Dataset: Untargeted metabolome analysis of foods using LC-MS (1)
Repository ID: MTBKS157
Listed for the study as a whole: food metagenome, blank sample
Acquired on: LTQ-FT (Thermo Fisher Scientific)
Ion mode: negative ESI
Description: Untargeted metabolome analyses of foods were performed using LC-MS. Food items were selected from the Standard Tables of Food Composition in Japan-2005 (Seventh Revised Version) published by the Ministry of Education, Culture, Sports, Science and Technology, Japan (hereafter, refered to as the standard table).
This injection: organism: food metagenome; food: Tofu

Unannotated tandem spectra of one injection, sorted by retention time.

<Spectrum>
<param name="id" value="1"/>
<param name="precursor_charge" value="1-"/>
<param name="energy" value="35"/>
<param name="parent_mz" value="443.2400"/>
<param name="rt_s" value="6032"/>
<mz>425.3468 407.3069 399.4572 398.4472 389.3874 387.3996 383.3910 380.7344 355.0677 353.2143 337.3089 335.2561 313.1391 277.3347 219.1843 201.1270 185.1315 179.1640</mz>
<h>188 532 153 124 398 999 99 97 201 778 157 172 85 97 87 80 74 86</h>
</Spectrum>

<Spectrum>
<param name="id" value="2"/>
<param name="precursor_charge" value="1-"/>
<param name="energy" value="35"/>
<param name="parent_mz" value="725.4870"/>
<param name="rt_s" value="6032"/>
<mz>708.6103 680.2544 679.3538 671.8079 666.6042 663.9351 606.6489 605.6603 587.5267 469.3738 467.4517 385.9277 385.1407 328.2368 327.4061 312.3060 311.3383 279.1201</mz>
<h>67 430 601 67 84 97 132 283 173 72 74 89 447 73 121 328 999 99</h>
</Spectrum>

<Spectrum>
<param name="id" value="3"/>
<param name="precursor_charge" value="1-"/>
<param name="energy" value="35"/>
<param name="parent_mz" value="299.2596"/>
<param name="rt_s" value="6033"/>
<mz>283.1477 281.3078 280.2520 267.1442 263.2887 256.2468 255.2550 253.2974 239.1170 227.2878 199.1157 185.0466 184.0155 183.0929</mz>
<h>65 999 124 52 190 23 372 651 74 131 33 60 31 29</h>
</Spectrum>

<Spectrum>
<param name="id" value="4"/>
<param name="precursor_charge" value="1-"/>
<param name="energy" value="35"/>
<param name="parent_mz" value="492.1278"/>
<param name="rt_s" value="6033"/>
<mz>475.3359 473.4383 456.3163 455.2915 454.2022 447.6731</mz>
<h>38 37 999 251 452 30</h>
</Spectrum>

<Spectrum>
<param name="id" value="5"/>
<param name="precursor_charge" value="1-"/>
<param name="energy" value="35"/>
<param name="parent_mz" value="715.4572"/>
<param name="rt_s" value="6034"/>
<mz>697.5065 679.1542 678.1990 677.1180 670.9787 669.3851 660.7924 659.3784 647.4476 644.7847 641.1932 631.3688 579.1990 559.3175 506.7447 459.3271 449.3946 385.0508</mz>
<h>311 339 158 277 541 999 476 262 240 137 130 461 373 198 139 175 208 218</h>
</Spectrum>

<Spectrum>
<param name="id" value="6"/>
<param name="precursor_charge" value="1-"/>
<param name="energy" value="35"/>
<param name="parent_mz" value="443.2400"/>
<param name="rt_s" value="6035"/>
<mz>425.3172 424.2958 407.4168 399.2809 389.4275 388.3893 387.3994 381.2656 355.2587 353.2162 339.2643 337.1877 277.3383 259.3043 257.1743 235.1926 185.1317 166.8579</mz>
<h>241 141 446 103 159 127 999 69 233 621 117 172 174 60 66 59 59 77</h>
</Spectrum>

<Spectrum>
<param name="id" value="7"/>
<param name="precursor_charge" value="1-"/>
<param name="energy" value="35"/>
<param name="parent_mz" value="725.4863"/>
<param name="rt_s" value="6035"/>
<mz>709.5076 708.4291 689.2758 680.1720 679.2116 670.3973 654.5330 642.3159 613.2535 606.5740 605.4639 570.3694 388.2526 386.1919 385.1895 327.2670 311.3364 295.2746</mz>
<h>217 226 259 660 620 264 158 160 171 185 286 175 207 314 790 223 999 229</h>
</Spectrum>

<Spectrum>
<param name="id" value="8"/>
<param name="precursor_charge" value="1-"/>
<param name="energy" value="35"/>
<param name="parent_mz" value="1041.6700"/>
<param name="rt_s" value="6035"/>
<mz>1027.1028 1023.4343 1004.0820 995.2563 987.2733 981.0319 969.6632 969.0072 967.3984 915.7930 911.2615 886.6370 771.5632 668.3001 655.3868 637.6031 635.6085 629.7211</mz>
<h>904 791 625 780 648 280 490 401 645 510 304 794 489 292 999 328 445 346</h>
</Spectrum>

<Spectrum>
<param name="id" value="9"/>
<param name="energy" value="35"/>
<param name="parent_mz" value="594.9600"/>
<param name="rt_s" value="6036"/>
<mz>576.5529 541.1777 531.0807</mz>
<h>21 21 999</h>
</Spectrum>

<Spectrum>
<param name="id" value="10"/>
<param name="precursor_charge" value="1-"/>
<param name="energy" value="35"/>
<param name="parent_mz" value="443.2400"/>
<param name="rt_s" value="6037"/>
<mz>425.3232 407.3091 405.3797 403.2818 399.3288 387.4435 374.1841 355.2655 353.2993 337.2549 335.3032 311.2958 293.1424 277.2279 235.1766 229.2477 227.2213 201.2050</mz>
<h>496 537 116 63 96 999 100 265 461 129 236 89 68 100 53 59 57 102</h>
</Spectrum>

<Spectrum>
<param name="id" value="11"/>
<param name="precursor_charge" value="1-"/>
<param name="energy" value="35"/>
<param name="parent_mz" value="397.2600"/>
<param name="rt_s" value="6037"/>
<mz>381.2143 380.3311 379.3050 361.2787 353.2173 351.3701 349.2721 343.2758 339.3509 329.1733 327.2701 325.3970 324.1904 320.9378 253.2980 251.1500 243.0371 181.0400</mz>
<h>35 77 476 91 202 372 28 999 353 34 35 624 47 35 39 52 39 74</h>
</Spectrum>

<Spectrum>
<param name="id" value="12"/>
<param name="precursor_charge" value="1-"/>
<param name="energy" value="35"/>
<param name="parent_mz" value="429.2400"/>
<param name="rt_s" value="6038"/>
<mz>411.3591 410.3905 387.3972 385.3412 369.2272 359.1556 357.3237 355.0952 342.9222 341.2899 339.3128 325.3655 323.2164 321.2989 281.1855 263.1949 178.9761 160.9458</mz>
<h>478 113 43 296 107 49 359 70 62 858 999 141 49 90 172 121 43 41</h>
</Spectrum>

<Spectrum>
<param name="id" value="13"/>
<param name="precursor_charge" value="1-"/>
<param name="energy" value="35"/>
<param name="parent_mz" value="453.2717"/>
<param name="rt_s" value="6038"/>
<mz>435.2015 407.3182</mz>
<h>70 999</h>
</Spectrum>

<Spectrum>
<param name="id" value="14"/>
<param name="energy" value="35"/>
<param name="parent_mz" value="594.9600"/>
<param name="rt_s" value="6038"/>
<mz>577.5199 541.4353 531.1323 279.2300</mz>
<h>27 21 999 22</h>
</Spectrum>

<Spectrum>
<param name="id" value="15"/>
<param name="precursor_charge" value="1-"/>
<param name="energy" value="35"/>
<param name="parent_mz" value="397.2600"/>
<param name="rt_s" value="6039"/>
<mz>390.9855 379.4376 378.7004 377.4646 367.3307 361.2915 359.0314 356.7843 354.1387 353.2748 343.2637 341.0989 339.2923 337.3584 317.3357 311.3593 305.8370 255.1241</mz>
<h>35 452 71 26 22 74 50 42 48 357 999 27 316 27 32 47 52 24</h>
</Spectrum>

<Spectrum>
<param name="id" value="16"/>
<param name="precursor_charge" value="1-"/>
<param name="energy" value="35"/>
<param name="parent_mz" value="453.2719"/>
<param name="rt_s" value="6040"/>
<mz>435.5320 434.9256 407.3300</mz>
<h>28 54 999</h>
</Spectrum>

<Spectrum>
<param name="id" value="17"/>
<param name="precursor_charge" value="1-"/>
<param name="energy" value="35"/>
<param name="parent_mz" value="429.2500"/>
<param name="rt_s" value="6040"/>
<mz>414.3580 413.2340 411.4453 410.7173 393.1165 385.3541 383.1342 381.3548 375.4210 373.2667 367.3962 355.4023 343.2872 341.2623 339.3634 327.0633 325.2228 279.3345</mz>
<h>69 130 477 304 79 80 69 50 53 61 48 84 230 958 999 65 97 67</h>
</Spectrum>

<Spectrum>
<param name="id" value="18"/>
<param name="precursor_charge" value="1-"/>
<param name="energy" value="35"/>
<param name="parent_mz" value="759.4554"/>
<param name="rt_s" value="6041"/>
<mz>741.5191 715.5656 704.7689 703.5786 702.7261 697.5397 583.4873 533.5311 515.3821 493.3052 475.3649 431.3938 317.2859 299.2649 283.3478 249.0114 243.0452 225.2081</mz>
<h>999 131 81 83 158 472 523 444 96 215 259 185 242 92 448 75 154 257</h>
</Spectrum>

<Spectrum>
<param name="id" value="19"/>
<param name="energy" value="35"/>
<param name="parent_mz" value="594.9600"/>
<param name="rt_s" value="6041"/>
<mz>577.6447 541.1772 531.0368</mz>
<h>25 23 999</h>
</Spectrum>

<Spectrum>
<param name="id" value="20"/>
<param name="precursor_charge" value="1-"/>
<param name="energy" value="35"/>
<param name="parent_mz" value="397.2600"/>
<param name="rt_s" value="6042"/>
<mz>379.2285 369.4142 367.4435 361.4263 359.3869 354.1818 353.3781 343.3912 339.4009 325.3286 315.2474 295.8527 251.2603</mz>
<h>669 31 29 69 35 26 159 999 201 605 21 24 24</h>
</Spectrum>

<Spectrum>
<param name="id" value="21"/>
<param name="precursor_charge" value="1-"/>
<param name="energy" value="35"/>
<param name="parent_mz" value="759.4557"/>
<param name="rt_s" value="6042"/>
<mz>741.5633 723.5253 715.5952 704.5732 702.5131 699.3227 697.6060 583.4536 533.4511 515.4799 493.2793 475.2421 431.2624 413.3208 317.3242 249.0425 243.2007 225.1593</mz>
<h>999 71 147 77 117 49 533 519 538 115 92 248 248 52 215 48 211 213</h>
</Spectrum>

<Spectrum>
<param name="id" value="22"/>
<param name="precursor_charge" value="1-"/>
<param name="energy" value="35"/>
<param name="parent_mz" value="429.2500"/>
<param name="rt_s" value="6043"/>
<mz>411.2785 410.2615 393.3634 385.8624 385.1617 369.4056 367.2055 357.3672 355.2480 343.3741 341.3592 327.2379 325.3564 321.3843 313.2260 293.2596 281.1104 242.8607</mz>
<h>642 66 170 54 152 50 64 567 89 229 999 72 272 112 77 59 165 67</h>
</Spectrum>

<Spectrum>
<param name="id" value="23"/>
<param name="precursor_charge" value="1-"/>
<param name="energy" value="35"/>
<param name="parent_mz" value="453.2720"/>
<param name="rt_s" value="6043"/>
<mz>435.4837 434.8580 407.3173</mz>
<h>32 37 999</h>
</Spectrum>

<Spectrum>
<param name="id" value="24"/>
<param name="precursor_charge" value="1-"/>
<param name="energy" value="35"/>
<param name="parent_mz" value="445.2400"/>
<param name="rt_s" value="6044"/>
<mz>429.4668 427.3247 426.3184 417.4907 409.3678 407.0953 403.2478 400.6629 383.4520 382.3626 381.1284 373.2810 355.3778 354.3593 353.3172 337.2503 335.3369 261.1662</mz>
<h>279 533 536 199 805 315 214 905 368 219 350 197 892 483 999 525 201 200</h>
</Spectrum>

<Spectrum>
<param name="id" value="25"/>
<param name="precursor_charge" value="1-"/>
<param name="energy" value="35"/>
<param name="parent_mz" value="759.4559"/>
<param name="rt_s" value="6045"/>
<mz>741.5639 715.5412 705.8216 702.9986 702.0411 699.4969 697.4720 583.4233 533.5067 493.2716 475.3271 431.3898 317.2517 299.3228 283.3404 249.0198 243.1970 225.2060</mz>
<h>999 73 58 104 49 138 400 427 470 114 137 210 244 74 469 74 121 170</h>
</Spectrum>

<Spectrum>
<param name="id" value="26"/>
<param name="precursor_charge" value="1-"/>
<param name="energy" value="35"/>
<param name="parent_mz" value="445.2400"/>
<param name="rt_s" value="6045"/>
<mz>426.7543 409.3114 401.3936 399.4336 389.4227 388.2650 387.4493 384.6730 381.1165 357.0897 355.2766 354.3767 353.3781 339.3668 337.1643 322.2053 277.1324 217.0448</mz>
<h>588 367 464 144 500 401 167 196 384 208 325 218 999 344 341 180 174 151</h>
</Spectrum>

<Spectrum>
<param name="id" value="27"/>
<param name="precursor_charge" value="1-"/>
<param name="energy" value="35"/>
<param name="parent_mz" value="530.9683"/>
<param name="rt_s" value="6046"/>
<mz>513.4854 512.3757 496.2145 495.3172 494.3084 493.0510 487.3715 484.2632 480.3000 476.8696 469.4207 468.4009 381.0506 331.1310 281.0599 269.0013 218.9178 168.9710</mz>
<h>357 199 156 331 281 207 167 102 784 105 120 115 477 999 996 206 136 217</h>
</Spectrum>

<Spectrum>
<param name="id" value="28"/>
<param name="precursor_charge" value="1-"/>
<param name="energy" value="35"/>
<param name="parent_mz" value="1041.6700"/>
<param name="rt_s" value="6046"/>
<mz>1023.7224 1003.5636 997.4895 987.6661 986.2126 969.5878 896.0193 853.7933 753.4960 749.7078 743.8802 735.7838 668.8923 621.6659 605.7538 601.8148 554.4244 329.4068</mz>
<h>255 472 734 999 181 214 210 165 214 184 233 266 157 221 172 140 383 180</h>
</Spectrum>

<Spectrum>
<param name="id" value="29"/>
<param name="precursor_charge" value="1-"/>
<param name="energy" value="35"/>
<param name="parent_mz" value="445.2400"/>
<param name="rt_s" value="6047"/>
<mz>427.3044 426.4870 409.3297 408.4254 407.3407 399.2335 390.3913 389.4141 388.4061 381.1020 355.3756 354.3205 353.3724 337.3156 335.3813 313.3051 277.2555 259.0753</mz>
<h>999 413 294 221 865 461 231 481 804 699 559 336 653 332 340 243 376 245</h>
</Spectrum>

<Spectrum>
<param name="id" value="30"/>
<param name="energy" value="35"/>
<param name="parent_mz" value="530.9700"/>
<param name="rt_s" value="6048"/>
<mz>515.3354 513.5200 512.2613 496.2585 495.3602 487.5338 481.1467 480.2639 477.2616 381.0339 369.3683 331.1007 325.7542 296.2045 281.0832 269.0386 218.9965 168.9632</mz>
<h>115 282 83 142 139 110 77 582 250 420 75 622 120 60 999 468 175 290</h>
</Spectrum>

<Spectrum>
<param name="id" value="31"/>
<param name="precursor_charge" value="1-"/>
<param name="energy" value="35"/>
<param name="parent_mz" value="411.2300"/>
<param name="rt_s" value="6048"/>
<mz>395.3162 393.2898 392.2834 390.3088 375.3132 373.6972 367.2450 366.3799 365.2704 357.2846 349.2963 339.3445 337.0925 323.2980 279.2068 241.2474 233.1306 127.0336</mz>
<h>61 553 644 112 93 44 139 65 28 546 68 999 34 30 44 37 36 29</h>
</Spectrum>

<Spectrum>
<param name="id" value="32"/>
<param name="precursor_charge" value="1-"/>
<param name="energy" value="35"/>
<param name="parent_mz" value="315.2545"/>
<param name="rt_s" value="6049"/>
<mz>297.2262 271.2357 253.2356</mz>
<h>805 20 999</h>
</Spectrum>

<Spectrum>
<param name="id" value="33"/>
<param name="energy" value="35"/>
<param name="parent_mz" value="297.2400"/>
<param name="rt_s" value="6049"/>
<mz>279.2849 253.2579 251.2214 184.0435 182.9741</mz>
<h>358 999 58 30 160</h>
</Spectrum>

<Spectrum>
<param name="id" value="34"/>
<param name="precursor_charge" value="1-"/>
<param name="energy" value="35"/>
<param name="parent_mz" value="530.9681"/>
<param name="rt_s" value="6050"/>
<mz>513.5391 512.3483 496.4333 495.2243 494.4897 485.1863 481.4668 480.4367 477.3851 443.5040 381.1124 369.1852 332.0897 331.0261 280.9393 268.9623 218.9993 168.9507</mz>
<h>157 151 115 161 107 94 69 586 76 68 440 72 137 672 999 311 86 88</h>
</Spectrum>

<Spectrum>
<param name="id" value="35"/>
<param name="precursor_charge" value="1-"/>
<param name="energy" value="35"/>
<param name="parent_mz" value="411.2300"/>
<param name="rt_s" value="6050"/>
<mz>395.3463 393.4183 392.4044 391.3691 390.4507 368.1586 367.2560 359.1136 357.3310 355.1868 353.3205 339.3269 337.3277 281.0892 209.0654</mz>
<h>64 528 416 30 65 32 188 23 443 81 102 999 46 127 28</h>
</Spectrum>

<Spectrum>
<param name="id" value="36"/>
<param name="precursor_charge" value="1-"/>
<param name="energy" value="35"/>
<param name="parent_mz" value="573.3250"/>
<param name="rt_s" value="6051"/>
<mz>555.3517 519.4608</mz>
<h>20 999</h>
</Spectrum>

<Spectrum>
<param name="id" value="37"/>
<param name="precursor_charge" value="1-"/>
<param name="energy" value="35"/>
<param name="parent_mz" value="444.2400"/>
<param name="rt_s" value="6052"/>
<mz>427.2045 426.4865 408.2633 407.2363 399.7293 389.3238 387.4540 369.4024 355.3260 354.2284 353.1618 351.4071 350.3577 299.2435 241.7922 189.8674 183.1291 164.1558</mz>
<h>54 131 189 225 206 340 999 489 57 272 272 121 73 62 67 54 82 92</h>
</Spectrum>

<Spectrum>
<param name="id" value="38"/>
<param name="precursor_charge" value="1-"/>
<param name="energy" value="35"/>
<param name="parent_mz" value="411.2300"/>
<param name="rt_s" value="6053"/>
<mz>395.2200 393.3503 392.3887 391.4172 390.2025 375.3077 367.4306 366.7482 365.3238 357.3042 353.2567 351.3691 349.3917 341.3702 339.3784 337.2639 327.0997 281.2924</mz>
<h>88 392 306 70 75 104 87 26 48 273 57 69 92 50 999 49 35 182</h>
</Spectrum>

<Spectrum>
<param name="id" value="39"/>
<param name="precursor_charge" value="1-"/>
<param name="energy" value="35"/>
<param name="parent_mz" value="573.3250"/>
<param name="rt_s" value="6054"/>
<mz>555.3120 519.4682</mz>
<h>29 999</h>
</Spectrum>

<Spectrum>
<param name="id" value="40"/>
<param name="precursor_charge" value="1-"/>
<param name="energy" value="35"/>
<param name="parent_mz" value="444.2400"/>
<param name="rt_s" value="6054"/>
<mz>426.4104 425.4140 408.3587 407.2910 399.4073 397.3293 390.2835 389.3574 387.3063 354.3571 353.1899 338.3293 337.3912 277.2670 261.1758 253.1524 227.1051 179.1606</mz>
<h>186 419 94 194 207 105 69 259 999 290 142 105 191 104 75 84 154 84</h>
</Spectrum>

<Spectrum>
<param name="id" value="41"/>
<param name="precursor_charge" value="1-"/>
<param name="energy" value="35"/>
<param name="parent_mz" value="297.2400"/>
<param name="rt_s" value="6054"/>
<mz>279.2385 253.2503 225.2635 183.0685</mz>
<h>373 999 25 137</h>
</Spectrum>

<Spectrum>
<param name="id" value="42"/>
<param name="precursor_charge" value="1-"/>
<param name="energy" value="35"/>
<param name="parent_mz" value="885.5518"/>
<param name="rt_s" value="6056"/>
<mz>848.4233 842.2438 841.4177 839.4684 835.3112 831.5844 830.5710 827.6708 825.4206 821.6955 810.5902 809.7042 805.7147 805.0022 716.2803 572.4604 529.4865 519.4009</mz>
<h>528 725 543 915 656 576 561 480 999 481 431 455 575 430 391 624 717 719</h>
</Spectrum>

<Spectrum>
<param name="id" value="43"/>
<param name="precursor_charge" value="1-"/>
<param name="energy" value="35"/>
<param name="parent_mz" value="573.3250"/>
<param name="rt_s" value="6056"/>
<mz>519.4374</mz>
<h>999</h>
</Spectrum>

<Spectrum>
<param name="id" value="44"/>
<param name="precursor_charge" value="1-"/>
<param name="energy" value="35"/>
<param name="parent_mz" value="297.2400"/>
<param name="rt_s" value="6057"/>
<mz>279.2564 253.2803 184.0291 183.0451</mz>
<h>304 999 22 82</h>
</Spectrum>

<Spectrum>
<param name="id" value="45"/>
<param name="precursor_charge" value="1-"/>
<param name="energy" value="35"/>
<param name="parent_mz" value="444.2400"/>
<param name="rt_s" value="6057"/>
<mz>426.2243 425.3617 415.4101 408.4664 407.4088 400.4645 399.3609 389.3307 388.4250 387.2934 370.6726 369.4022 356.3176 354.3057 353.2815 337.3696 335.4172 179.1303</mz>
<h>163 194 69 180 256 85 146 143 357 999 101 160 92 214 106 90 79 68</h>
</Spectrum>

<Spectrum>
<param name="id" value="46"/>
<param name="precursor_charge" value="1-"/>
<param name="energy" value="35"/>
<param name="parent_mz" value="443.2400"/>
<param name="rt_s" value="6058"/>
<mz>425.2613 424.3459 416.4356 407.3645 405.3645 399.4255 398.2321 389.6805 388.9077 387.3797 355.3762 353.3264 351.3932 337.3067 335.3761 313.1940 293.1665 277.2132</mz>
<h>331 245 106 686 103 141 99 157 261 800 145 999 78 134 86 145 97 119</h>
</Spectrum>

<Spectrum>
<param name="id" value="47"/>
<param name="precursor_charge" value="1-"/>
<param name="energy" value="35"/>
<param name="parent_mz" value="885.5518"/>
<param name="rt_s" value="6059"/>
<mz>867.6304 850.7122 847.0283 841.7039 840.7755 831.6707 829.1242 809.7383 804.5990 796.9131 785.4937 771.7877 751.5689 745.9660 713.6741 698.2882 645.7792 555.3745</mz>
<h>455 583 870 866 375 999 297 390 448 268 576 263 302 411 303 323 290 320</h>
</Spectrum>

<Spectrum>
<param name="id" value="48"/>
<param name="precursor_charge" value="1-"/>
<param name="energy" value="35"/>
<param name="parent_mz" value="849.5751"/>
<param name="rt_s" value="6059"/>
<mz>831.4077 808.9471 798.9348 793.6293 791.5713 790.8627 750.6860 749.3708 721.6492 709.4653 573.5250 555.4880 537.3920 419.9388 329.3820 311.3444 293.3593 261.2533</mz>
<h>391 45 36 34 29 31 38 59 33 52 999 127 517 38 362 41 617 76</h>
</Spectrum>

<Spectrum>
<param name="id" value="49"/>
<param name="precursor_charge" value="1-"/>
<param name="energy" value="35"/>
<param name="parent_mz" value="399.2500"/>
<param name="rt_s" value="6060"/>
<mz>393.0258 381.2876 362.9100 355.3078 353.3334 345.2229 343.2644 338.2625 336.6501 326.8710 325.2269 319.1428 315.3500 313.2012 279.1838 271.2109 261.1848 226.9760</mz>
<h>46 774 127 370 175 361 999 47 77 134 601 69 74 78 51 157 48 65</h>
</Spectrum>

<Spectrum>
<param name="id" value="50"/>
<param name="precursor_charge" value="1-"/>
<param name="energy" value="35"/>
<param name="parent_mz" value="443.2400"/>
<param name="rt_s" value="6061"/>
<mz>425.4417 424.3863 407.3859 398.4276 397.2419 389.4017 387.3896 371.1746 353.2574 339.3469 337.2777 335.3287 321.2567 313.1727 281.3344 277.2785 255.2824 237.1889</mz>
<h>378 251 823 112 118 233 824 125 999 260 201 251 132 87 146 132 78 109</h>
</Spectrum>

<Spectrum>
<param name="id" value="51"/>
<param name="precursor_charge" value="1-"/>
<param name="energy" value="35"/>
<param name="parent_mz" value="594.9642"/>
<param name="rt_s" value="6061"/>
<mz>531.0391</mz>
<h>999</h>
</Spectrum>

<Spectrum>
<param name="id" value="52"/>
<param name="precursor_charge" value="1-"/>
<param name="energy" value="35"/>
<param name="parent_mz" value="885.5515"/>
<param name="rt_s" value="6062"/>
<mz>867.7801 866.4974 851.9268 849.4639 840.8865 831.7435 827.1381 817.5469 761.1386 754.6313 712.8976 697.6939 586.3499 574.4756 563.3914 519.3647 453.2859 399.2018</mz>
<h>863 314 571 999 470 534 427 599 408 241 260 284 637 366 283 277 269 570</h>
</Spectrum>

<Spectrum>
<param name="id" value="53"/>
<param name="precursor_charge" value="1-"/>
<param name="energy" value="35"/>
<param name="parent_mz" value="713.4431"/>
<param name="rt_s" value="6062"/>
<mz>697.1436 695.4410 677.5268 676.7547 669.4542 659.4729 657.4510 621.3049 577.3369 563.5083 559.4742 482.3159 460.1917 459.4899 416.2881 388.4136 363.1519 208.8018</mz>
<h>196 142 999 149 299 466 341 124 170 148 238 172 141 193 165 299 146 156</h>
</Spectrum>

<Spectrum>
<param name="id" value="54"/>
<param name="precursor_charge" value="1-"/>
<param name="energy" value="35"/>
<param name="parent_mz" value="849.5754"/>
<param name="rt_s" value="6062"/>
<mz>831.4309 813.2581 799.5794 798.4728 789.7252 749.4028 745.6491 734.5449 709.3570 573.4039 556.4095 555.3744 537.3933 481.6682 329.3520 311.1879 310.3444 261.2574</mz>
<h>699 75 50 53 109 169 42 51 107 999 52 90 434 38 326 77 34 89</h>
</Spectrum>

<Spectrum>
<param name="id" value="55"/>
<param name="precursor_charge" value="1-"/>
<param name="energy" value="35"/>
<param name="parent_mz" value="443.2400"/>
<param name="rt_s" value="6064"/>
<mz>427.2561 425.3446 424.4529 415.4424 407.3741 399.3766 398.4840 389.4123 387.4085 385.3666 383.4129 355.3570 353.3180 337.3041 335.3852 329.2584 293.1243 233.2617</mz>
<h>92 351 228 92 597 183 137 131 998 94 83 272 999 352 155 98 78 72</h>
</Spectrum>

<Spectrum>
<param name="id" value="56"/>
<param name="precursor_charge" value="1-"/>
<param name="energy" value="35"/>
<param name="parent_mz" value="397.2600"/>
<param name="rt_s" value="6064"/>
<mz>378.8023 377.4175 361.0761 359.1436 353.2673 351.2832 343.4082 339.2294 337.2821 323.1606 317.2520 309.1679 303.3228 299.2010 241.0238 178.8237</mz>
<h>111 25 32 32 200 65 999 256 60 31 30 31 25 20 22 26</h>
</Spectrum>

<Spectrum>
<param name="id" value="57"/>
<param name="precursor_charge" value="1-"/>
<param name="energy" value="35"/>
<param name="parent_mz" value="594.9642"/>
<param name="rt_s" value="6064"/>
<mz>531.0383</mz>
<h>999</h>
</Spectrum>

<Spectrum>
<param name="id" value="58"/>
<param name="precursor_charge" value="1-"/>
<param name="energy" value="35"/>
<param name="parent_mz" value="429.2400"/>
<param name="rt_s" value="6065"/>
<mz>413.3033 411.3735 410.6787 398.2094 385.0856 375.4016 369.2312 357.2563 354.8110 343.4016 341.3562 339.2968 331.7268 313.3657 269.1728 237.2691 223.2338 128.8931</mz>
<h>53 492 199 37 75 26 36 176 27 33 999 876 25 49 24 51 25 24</h>
</Spectrum>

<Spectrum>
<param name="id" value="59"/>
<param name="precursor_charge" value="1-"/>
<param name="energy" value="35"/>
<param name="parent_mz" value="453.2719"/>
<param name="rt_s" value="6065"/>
<mz>435.2592 407.3592</mz>
<h>43 999</h>
</Spectrum>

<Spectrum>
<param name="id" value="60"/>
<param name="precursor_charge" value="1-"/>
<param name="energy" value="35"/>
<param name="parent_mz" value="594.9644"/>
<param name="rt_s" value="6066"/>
<mz>531.0409</mz>
<h>999</h>
</Spectrum>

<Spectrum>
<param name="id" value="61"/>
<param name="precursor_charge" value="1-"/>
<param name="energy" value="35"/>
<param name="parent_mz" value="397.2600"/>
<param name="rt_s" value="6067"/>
<mz>380.1585 379.2427 378.2685 361.0956 353.3051 343.3404 339.3200 337.2672 335.7703 335.1699 325.2712 299.3549 292.9898 281.2167 279.2004 269.0207 233.2715 151.0596</mz>
<h>21 419 61 100 261 999 224 73 27 153 649 45 33 50 26 30 29 25</h>
</Spectrum>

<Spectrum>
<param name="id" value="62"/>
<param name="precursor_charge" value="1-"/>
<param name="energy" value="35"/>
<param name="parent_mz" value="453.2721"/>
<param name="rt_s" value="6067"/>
<mz>435.2847 407.3156</mz>
<h>43 999</h>
</Spectrum>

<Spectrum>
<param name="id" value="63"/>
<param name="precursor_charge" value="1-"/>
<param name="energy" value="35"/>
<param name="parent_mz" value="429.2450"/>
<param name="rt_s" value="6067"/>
<mz>410.9061 393.2900 386.4364 385.3986 371.0384 369.4069 367.4375 366.4227 355.4085 343.2291 341.3124 339.3306 325.1568 295.1972 283.1556 178.9633 177.1717 143.9498</mz>
<h>302 74 37 55 57 40 27 25 41 57 999 675 105 25 32 63 29 75</h>
</Spectrum>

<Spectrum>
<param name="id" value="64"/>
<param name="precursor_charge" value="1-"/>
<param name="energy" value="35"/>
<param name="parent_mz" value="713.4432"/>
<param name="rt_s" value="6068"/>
<mz>695.4521 694.4748 677.3626 675.3856 669.4515 659.4609 657.5497 655.9814 641.4837 617.4510 607.4256 585.8304 577.4604 559.4065 541.5068 463.4427 459.2131 389.3461</mz>
<h>127 488 999 133 568 530 251 254 166 116 114 127 233 444 175 111 198 474</h>
</Spectrum>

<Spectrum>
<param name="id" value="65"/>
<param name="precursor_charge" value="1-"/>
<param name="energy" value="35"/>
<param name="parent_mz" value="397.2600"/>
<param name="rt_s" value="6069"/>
<mz>378.8090 361.2162 359.0306 353.7254 353.1065 350.8851 343.2969 339.2502 337.4092 334.7418 325.4059 285.2304 281.2493 237.0289 233.0885</mz>
<h>54 97 55 21 204 28 999 155 58 50 828 37 29 21 44</h>
</Spectrum>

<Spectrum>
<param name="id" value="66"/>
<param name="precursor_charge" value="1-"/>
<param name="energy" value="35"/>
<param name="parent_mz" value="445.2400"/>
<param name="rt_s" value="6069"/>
<mz>427.2063 425.4592 409.4565 408.2599 407.3455 401.3531 400.3857 390.2952 389.2178 388.3602 381.2340 357.2773 355.3646 353.3470 337.9315 336.7874 277.3066 168.8123</mz>
<h>781 232 331 155 527 529 213 355 218 718 438 319 329 999 209 185 178 135</h>
</Spectrum>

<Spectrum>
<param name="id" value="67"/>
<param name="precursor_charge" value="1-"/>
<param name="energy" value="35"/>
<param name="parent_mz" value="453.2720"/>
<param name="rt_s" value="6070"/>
<mz>435.2819 407.3578</mz>
<h>44 999</h>
</Spectrum>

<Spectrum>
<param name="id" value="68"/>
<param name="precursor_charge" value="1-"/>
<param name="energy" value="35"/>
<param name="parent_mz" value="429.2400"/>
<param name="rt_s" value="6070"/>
<mz>414.4372 411.3262 410.4845 396.2306 393.2093 391.4201 385.2687 370.9704 368.8619 343.3413 341.3280 339.3365 325.2489 323.3355 211.1230 175.9795 174.9923 158.9121</mz>
<h>80 315 40 53 52 42 56 37 59 97 999 827 47 54 38 54 41 61</h>
</Spectrum>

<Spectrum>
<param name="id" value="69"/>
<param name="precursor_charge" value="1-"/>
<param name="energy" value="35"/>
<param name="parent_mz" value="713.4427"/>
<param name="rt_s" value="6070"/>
<mz>697.5347 694.8412 677.5004 676.8051 675.5139 669.2981 659.5616 658.6447 657.4507 656.5596 594.6448 577.3466 559.4311 543.9195 541.3771 485.5350 459.3266 388.3508</mz>
<h>167 298 322 380 173 313 799 455 367 177 189 210 999 204 195 210 191 307</h>
</Spectrum>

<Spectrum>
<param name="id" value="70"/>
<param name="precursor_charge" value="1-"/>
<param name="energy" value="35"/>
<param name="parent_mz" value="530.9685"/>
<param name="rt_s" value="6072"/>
<mz>513.4465 512.4864 494.1741 486.2877 480.3878 477.3617 456.4642 382.1192 380.9931 330.9899 297.0372 281.0333 269.0402 240.9399 230.9589 221.0545 219.0086 168.9955</mz>
<h>269 93 90 51 310 103 66 43 429 911 42 999 320 57 79 46 165 222</h>
</Spectrum>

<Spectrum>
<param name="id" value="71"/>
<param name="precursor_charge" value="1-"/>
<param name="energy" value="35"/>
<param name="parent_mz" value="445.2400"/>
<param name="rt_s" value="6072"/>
<mz>429.2653 427.4431 426.4356 409.1940 407.3075 401.3787 390.3937 389.4449 388.4164 385.3950 381.2548 374.4066 355.3992 354.3757 339.3190 337.2017 335.3174 278.2427</mz>
<h>248 779 439 668 999 374 229 535 639 237 286 230 366 257 344 367 228 303</h>
</Spectrum>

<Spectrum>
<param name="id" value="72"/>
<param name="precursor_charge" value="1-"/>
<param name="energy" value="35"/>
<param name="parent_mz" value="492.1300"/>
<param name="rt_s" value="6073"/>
<mz>475.4314 474.4793 473.3682 457.2889 456.3050 455.3354 454.1804</mz>
<h>42 29 40 23 999 253 433</h>
</Spectrum>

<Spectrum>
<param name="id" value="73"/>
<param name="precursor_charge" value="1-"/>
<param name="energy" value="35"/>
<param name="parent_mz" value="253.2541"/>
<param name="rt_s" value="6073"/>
<mz>237.2231 235.2300 225.2821 223.0950 211.1761 210.0848 209.1220 197.2044</mz>
<h>999 192 555 50 34 20 183 23</h>
</Spectrum>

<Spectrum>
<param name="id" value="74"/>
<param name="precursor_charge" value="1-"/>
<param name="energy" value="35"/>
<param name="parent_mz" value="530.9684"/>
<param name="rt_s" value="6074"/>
<mz>513.5678 496.2181 495.3400 494.4738 486.7029 484.0038 480.2628 477.2953 476.2927 399.3259 382.0099 381.0969 331.0755 281.0941 268.9899 218.9510 187.1438 168.9272</mz>
<h>185 51 82 106 80 56 294 111 52 50 84 325 746 999 307 126 48 137</h>
</Spectrum>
